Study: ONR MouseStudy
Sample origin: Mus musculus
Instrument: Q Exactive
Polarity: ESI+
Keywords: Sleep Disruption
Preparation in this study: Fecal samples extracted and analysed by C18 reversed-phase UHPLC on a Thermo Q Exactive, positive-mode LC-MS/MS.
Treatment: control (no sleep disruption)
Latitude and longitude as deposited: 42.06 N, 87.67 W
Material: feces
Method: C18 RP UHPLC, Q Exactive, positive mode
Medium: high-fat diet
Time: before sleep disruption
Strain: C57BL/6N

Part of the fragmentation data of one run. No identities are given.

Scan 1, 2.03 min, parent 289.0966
m/z Abundance
289.097 1000
220.935 21
90.977 105
86.096 17

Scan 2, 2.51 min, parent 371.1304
m/z Abundance
292.172 22
291.170 90
273.160 46
273.064 36
255.054 42
167.090 106
166.086 1000
148.076 128

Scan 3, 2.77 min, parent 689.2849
m/z Abundance
689.287 61
591.324 58
565.308 52
466.235 47
409.011 31
345.177 175
344.173 1000
343.166 520
99.902 26
86.097 161
70.065 38
55.055 28
54.965 21
50.905 20

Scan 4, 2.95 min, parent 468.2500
m/z Abundance
468.248 309
345.368 34
345.177 188
344.173 1000
343.166 209
285.160 76
268.025 31
227.984 38
220.075 36
177.144 35
173.835 31
156.077 237
124.979 33
120.066 39
110.071 145
86.097 63
72.081 34
62.935 27

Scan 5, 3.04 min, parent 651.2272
m/z Abundance
552.207 21
537.239 382
536.235 1000
518.225 97
500.213 38
342.150 22
341.148 114
333.064 22
217.071 36

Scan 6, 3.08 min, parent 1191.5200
m/z Abundance
498.289 159
481.279 60
480.278 321
463.270 215
462.267 1000
338.255 109
337.252 429
320.246 26
319.242 223
241.194 33
227.180 68
227.143 136
213.165 76
209.132 119
208.064 105
199.148 76
145.101 27
126.022 278

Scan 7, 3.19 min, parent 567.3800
m/z Abundance
486.663 672
380.448 666
371.154 762
226.089 637
224.872 666
86.096 787
70.065 1000
51.895 468

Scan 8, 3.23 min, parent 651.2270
m/z Abundance
583.893 40
554.245 61
537.238 308
536.235 1000
518.225 68
356.420 34
304.948 36
303.170 64
180.102 132
86.097 40
84.080 34
81.044 27

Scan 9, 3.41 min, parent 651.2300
m/z Abundance
575.971 82
537.238 391
536.236 1000
140.068 89
136.076 105
56.965 67

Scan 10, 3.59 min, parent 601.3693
m/z Abundance
601.371 664
504.276 106
493.563 55
486.264 308
378.384 50
263.063 46
216.085 46
164.920 92
164.875 50
148.004 1000
142.938 111
121.105 47
99.987 54
91.926 69
78.061 41
51.072 37

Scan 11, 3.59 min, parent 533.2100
m/z Abundance
533.217 233
462.266 87
401.305 297
256.957 53
190.200 46
168.942 48
148.190 53
142.939 1000
131.062 51
123.103 50
62.082 39

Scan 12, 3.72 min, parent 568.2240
m/z Abundance
545.207 271
528.199 333
527.197 1000
515.380 39
509.186 179
502.226 39
487.302 185
470.295 51
469.294 133
448.245 59
447.242 474
430.234 157
429.230 554
412.224 158
411.220 644
393.208 315
320.043 41
274.344 36

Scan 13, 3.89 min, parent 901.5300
m/z Abundance
706.695 34
511.260 52
483.262 39
478.527 35
466.257 140
465.252 1000
448.246 208
447.241 754
429.231 385
417.423 29
412.224 33
411.222 185
320.177 31
183.148 47
133.091 26
86.096 36
82.945 40
70.066 95

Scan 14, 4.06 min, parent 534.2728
m/z Abundance
511.258 144
494.249 40
493.247 138
484.265 43
483.264 77
466.255 273
465.252 1000
448.245 106
447.242 397
430.235 45
429.230 128
411.220 53

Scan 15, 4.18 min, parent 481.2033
m/z Abundance
354.203 48
353.200 221
336.193 231
335.189 1000
318.181 84
317.178 456
126.022 29

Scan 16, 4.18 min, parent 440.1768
m/z Abundance
358.211 21
354.203 61
353.200 187
336.193 190
335.189 1000
318.181 78
317.178 470

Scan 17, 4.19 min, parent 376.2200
m/z Abundance
353.201 148
336.194 231
335.189 1000
318.182 65
317.179 522
305.852 35
303.145 37
178.844 35
109.102 34
107.085 35

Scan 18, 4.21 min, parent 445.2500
m/z Abundance
445.255 1000
427.246 122
423.483 63
405.168 98
341.203 79
333.917 64
323.196 75
103.942 58
95.086 62
62.982 226
59.918 51

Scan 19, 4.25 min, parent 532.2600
m/z Abundance
482.251 100
481.246 357
464.242 244
463.236 1000
452.375 40
446.228 36
445.225 283
381.314 151
344.025 31
122.135 25
107.085 25
89.977 24
65.956 25
55.918 27

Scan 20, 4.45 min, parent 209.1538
m/z Abundance
209.154 667
168.077 239
162.007 27
151.070 28
150.066 355
149.060 57
143.997 376
125.986 187
120.980 37
102.970 174
84.960 1000

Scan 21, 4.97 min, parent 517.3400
m/z Abundance
449.258 1000
193.048 230
103.958 208
89.987 188
89.121 194
61.966 186

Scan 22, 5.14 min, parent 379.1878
m/z Abundance
379.188 1000
274.028 21
106.950 19
89.060 34
81.946 15
80.948 15
73.065 104

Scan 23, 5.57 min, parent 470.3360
m/z Abundance
470.336 1000
322.279 103
321.276 519
213.088 37
197.081 16
172.049 13

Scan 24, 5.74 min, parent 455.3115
m/z Abundance
455.313 331
174.025 83
173.021 1000
95.085 24

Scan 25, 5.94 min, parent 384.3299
m/z Abundance
384.329 1000
313.821 11
262.106 10
161.970 12
117.980 11
115.964 15
111.032 9
92.053 129
52.075 8

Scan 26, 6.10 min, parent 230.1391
m/z Abundance
191.093 25
190.096 42
190.058 30
189.114 21
173.031 153
167.962 43
151.070 64
150.066 1000
149.071 29
148.087 225
147.051 29
130.025 287
123.973 28
107.060 157
104.045 44
87.019 54
83.061 448
82.065 20

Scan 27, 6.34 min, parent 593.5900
m/z Abundance
327.336 177
311.314 204
310.309 1000
309.324 338
151.006 57
101.066 47

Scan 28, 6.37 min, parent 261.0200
m/z Abundance
239.004 53
238.001 312
219.990 45
217.026 32
214.983 38
201.077 49
195.015 148
194.011 1000
178.987 29
177.005 34
176.000 487
170.995 268
153.992 28
152.984 211
150.067 30
132.991 32
108.064 29
107.061 25

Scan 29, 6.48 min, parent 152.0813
m/z Abundance
152.082 72
140.975 37
138.980 90
135.970 43
133.975 108
117.959 62
116.972 48
115.964 168
112.018 62
111.020 175
110.071 44
101.011 63
100.014 207
98.007 166
97.010 369
89.002 433
88.004 1000
78.999 80

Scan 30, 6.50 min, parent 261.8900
m/z Abundance
239.997 203
239.003 33
238.000 250
237.980 31
219.990 41
219.088 35
201.077 30
196.006 601
195.015 106
194.011 1000
177.996 247
177.004 56
176.000 366
172.990 114
170.995 233
154.981 44
152.984 164
150.066 34

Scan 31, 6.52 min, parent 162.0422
m/z Abundance
162.043 757
157.986 275
156.990 53
139.027 679
135.091 53
134.986 64
132.990 686
122.070 97
121.076 59
121.016 815
119.010 580
118.015 124
117.980 62
114.980 367
114.956 67
110.005 1000
109.010 70
101.000 60

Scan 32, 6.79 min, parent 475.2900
m/z Abundance
464.959 56
419.237 85
364.175 241
363.171 978
308.111 76
307.109 820
252.049 120
251.047 1000
210.873 53
133.098 47
117.960 53
57.070 125

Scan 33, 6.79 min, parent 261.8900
m/z Abundance
239.996 163
239.002 39
238.001 353
221.104 36
201.077 47
196.006 554
195.014 174
194.011 1000
178.989 38
177.996 254
177.004 59
176.000 374
172.991 135
170.995 207
154.980 51
152.985 128
136.087 40
107.060 41

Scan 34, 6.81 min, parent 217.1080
m/z Abundance
217.110 358
200.081 51
194.011 50
177.077 145
176.952 60
176.094 131
176.081 83
175.098 172
174.957 85
169.950 63
153.937 1000
151.941 960
136.050 79
135.926 511
134.071 209
133.930 436
104.045 50
92.904 50

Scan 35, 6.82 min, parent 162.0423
m/z Abundance
162.043 929
157.986 314
139.027 751
134.071 67
133.974 63
132.991 889
122.071 136
121.076 83
121.016 842
120.056 166
119.060 73
119.010 796
118.015 135
116.972 64
114.980 588
114.957 69
110.005 1000
109.009 164

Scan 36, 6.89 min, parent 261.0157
m/z Abundance
239.003 25
238.001 195
219.990 30
219.123 24
217.027 32
214.985 36
212.020 29
201.077 33
195.014 95
194.011 1000
178.988 22
176.082 20
176.000 417
170.995 240
152.984 165
148.088 22
128.984 21

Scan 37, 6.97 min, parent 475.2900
m/z Abundance
420.234 69
419.236 134
364.177 137
363.172 1000
308.111 120
307.108 811
252.048 69
251.046 676
172.038 58
132.854 59
105.907 58
57.070 254
57.068 57

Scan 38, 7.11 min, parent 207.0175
m/z Abundance
190.097 36
184.001 55
166.117 75
166.097 238
165.991 42
165.113 1000
165.077 26
150.066 37
149.071 141
148.087 160
133.975 127
125.071 31
124.087 223
115.964 465
84.044 34
83.060 160

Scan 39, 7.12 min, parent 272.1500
m/z Abundance
272.151 1000
249.873 57
232.069 336
231.123 513
230.140 497
229.108 40
217.174 39
214.098 80
190.098 162
148.087 79
135.092 47
89.867 36
71.019 36

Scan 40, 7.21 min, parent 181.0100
m/z Abundance
164.082 74
148.962 28
141.066 54
140.996 172
140.082 71
139.988 844
139.098 31
138.102 39
125.972 63
117.981 53
116.972 1000
114.956 27
98.961 91
97.076 24
57.935 40

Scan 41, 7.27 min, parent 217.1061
m/z Abundance
217.106 1000
201.115 59
200.118 54
176.118 135
176.094 79
176.081 124
175.098 393
174.103 72
159.092 53
158.071 49
153.937 369
151.941 383
135.926 202
135.066 48
134.071 131
133.930 166
90.977 116
80.948 265

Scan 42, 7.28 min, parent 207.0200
m/z Abundance
190.098 57
184.001 57
167.081 23
166.117 66
166.097 250
165.991 31
165.113 1000
150.066 58
149.071 117
148.087 194
133.975 107
125.071 35
124.087 228
115.964 376
84.045 31
83.060 161

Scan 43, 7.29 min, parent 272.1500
m/z Abundance
272.150 1000
232.129 21
232.069 305
231.144 60
231.124 219
231.084 22
230.140 461
214.165 19
214.098 18
190.097 33
189.113 20
162.998 19
149.071 21
148.087 26
124.086 62
78.110 16
64.978 24

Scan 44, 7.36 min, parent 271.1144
m/z Abundance
271.115 1000
231.124 381
230.140 826
225.110 44
213.114 37
188.079 26
166.824 26
164.941 23
162.997 52
149.071 105
148.086 38
146.877 24
135.002 40
64.978 36

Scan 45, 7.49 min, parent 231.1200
m/z Abundance
231.123 1000
212.128 81
190.097 259
189.113 154
167.962 89
165.962 192
162.998 285
150.066 765
149.071 236
148.087 334
121.973 182
120.965 63
118.949 81
107.060 180
104.008 151
90.977 212
87.977 152
83.060 357

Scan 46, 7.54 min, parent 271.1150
m/z Abundance
271.115 1000
231.124 463
230.140 928
225.111 25
213.063 26
189.113 38
162.997 151
162.985 21
149.070 44
148.087 44
135.003 125
134.826 19
126.058 19
124.087 48
90.977 28
87.977 21
64.978 24

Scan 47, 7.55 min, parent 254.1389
m/z Abundance
254.140 1000
237.115 20
213.113 31
212.041 35
195.012 133
194.997 20
194.055 16
191.871 15
185.888 17
184.889 113
172.087 67
170.138 14
170.029 19
152.006 21
118.972 31
82.065 22
77.957 13
64.978 31

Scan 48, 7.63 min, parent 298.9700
m/z Abundance
230.985 59
190.020 79
184.889 187
164.001 30
162.998 1000
147.014 21
133.086 21
104.008 86
90.977 450
89.060 90
87.977 157
80.948 22
64.978 30

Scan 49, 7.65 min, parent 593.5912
m/z Abundance
561.271 54
522.683 63
371.719 65
327.337 207
311.313 264
310.310 1000
309.325 389
233.026 70
223.808 57
185.041 52
172.816 50
162.998 102
90.977 54
80.948 52
64.978 87
63.025 53
59.944 43

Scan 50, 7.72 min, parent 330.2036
m/z Abundance
284.883 151
266.873 229
244.889 94
230.140 41
226.878 128
208.127 121
207.124 1000
204.872 41
182.888 24
166.117 56
166.097 226
165.114 647
148.087 136
125.091 45
125.071 43
124.087 726
83.061 98
57.935 29

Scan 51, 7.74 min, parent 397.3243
m/z Abundance
397.325 529
380.316 351
379.314 1000
349.812 20
321.326 71
186.951 21
115.964 29
80.948 117
